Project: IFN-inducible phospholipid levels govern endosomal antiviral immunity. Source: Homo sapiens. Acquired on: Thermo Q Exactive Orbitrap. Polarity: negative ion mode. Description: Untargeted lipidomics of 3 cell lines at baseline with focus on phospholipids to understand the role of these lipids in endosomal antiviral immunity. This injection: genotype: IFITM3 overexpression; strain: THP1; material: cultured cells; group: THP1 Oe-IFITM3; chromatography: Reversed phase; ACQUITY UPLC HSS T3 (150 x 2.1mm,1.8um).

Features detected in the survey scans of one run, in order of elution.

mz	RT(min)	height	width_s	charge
163.087	9.21	6.1e3	6	-
1165.991	9.21	5.5e3	9	-
235.135	9.21	4.8e3	6	-
401.292	9.24	1.5e5	5	1
391.264	9.24	3.5e4	5	-
385.173	9.24	5.8e3	10	-
353.202	9.24	5.4e3	34	-
666.361	9.24	5.3e3	7	-
219.876	9.24	4.8e3	5	-
344.981	9.26	5.3e3	8	-
205.962	9.27	8.1e3	77	-
551.340	9.27	7.9e3	20	-
580.213	9.27	6.4e3	9	-
270.976	9.27	5.5e3	4	-
156.990	9.29	5.8e3	13	-
313.240	9.29	5.6e3	8	-
325.313	9.29	5.6e3	8	-
427.323	9.30	8.9e4	5	1
333.230	9.30	2.1e4	4	-
379.236	9.30	7.8e3	3	-
232.062	9.30	4.9e3	10	-
355.287	9.31	3.7e4	12	1
293.250	9.31	2.1e4	6	-
485.350	9.31	1.7e4	4	-
566.385	9.31	1.5e4	6	-
552.369	9.32	2.2e4	8	1
239.068	9.32	7.8e3	67	-
353.308	9.32	6.5e3	21	-
511.185	9.32	6.3e3	7	-
451.311	9.32	6.3e3	4	-
727.613	9.34	5.4e4	5	1
605.411	9.34	3.5e4	7	1
445.256	9.34	2.9e4	5	-
397.170	9.34	2.6e4	5	-
472.242	9.34	2.0e4	142	-
365.211	9.34	1.9e4	5	-
417.225	9.34	1.9e4	5	-
443.196	9.34	1.5e4	5	-
444.195	9.34	1.3e4	5	-
387.265	9.34	1.2e4	5	-
455.252	9.34	1.2e4	146	-
499.229	9.34	1.2e4	6	-
458.211	9.34	1.1e4	5	-
559.473	9.34	1.1e4	6	-
473.284	9.34	9.4e3	8	-
236.097	9.34	5.6e3	33	-
325.169	9.34	5.5e3	10	-
445.223	9.34	5.4e3	8	-
213.114	9.34	5.4e3	48	-
495.141	9.34	5.0e3	15	-
381.175	9.36	1.5e5	5	1
366.227	9.36	1.3e5	5	1
613.526	9.36	1.3e5	5	1
242.177	9.36	1.2e5	5	1
491.325	9.36	7.0e4	5	1
585.489	9.36	4.9e4	5	-
205.598	9.36	4.7e4	5	-
327.255	9.36	4.6e4	5	1
431.241	9.36	3.7e4	5	1
377.238	9.36	3.3e4	5	-
448.231	9.36	3.2e4	5	-
685.566	9.36	3.0e4	5	1
243.954	9.36	2.9e4	269	-
521.268	9.36	2.1e4	5	-
457.213	9.36	1.9e4	5	-
683.390	9.36	1.8e4	4	-
434.215	9.36	1.3e4	4	-
797.477	9.36	1.2e4	5	-
513.244	9.36	1.1e4	5	-
439.240	9.36	1.1e4	5	-
507.377	9.36	1.1e4	33	1
755.429	9.36	1.0e4	5	-
463.162	9.36	9.6e3	5	-
525.200	9.36	9.4e3	5	-
208.935	9.36	7.7e3	31	-
185.911	9.36	7.1e3	73	-
460.187	9.36	7.0e3	6	-
575.186	9.36	7.0e3	8	-
257.926	9.36	6.8e3	11	-
507.150	9.36	6.8e3	8	-
189.861	9.36	6.7e3	9	-
165.067	9.36	5.9e3	10	-
313.932	9.36	5.1e3	9	-
483.330	9.36	4.5e3	7	-
415.308	9.38	9.8e4	5	1
401.292	9.38	6.4e4	5	-
537.169	9.38	1.1e4	64	-
536.304	9.42	1.1e4	3	-
473.308	9.43	5.3e4	5	1
243.197	9.43	5.1e3	9	-
357.282	9.44	1.0e4	4	-
319.265	9.44	9.4e3	4	-
521.329	9.44	6.8e3	13	-
478.151	9.44	5.3e3	6	-
182.950	9.44	5.0e3	13	-
297.208	9.44	4.9e3	5	-
559.362	9.45	1.2e4	5	-
568.401	9.47	6.6e4	6	1
925.524	9.47	8.8e3	6	1
571.375	9.47	8.4e3	8	-
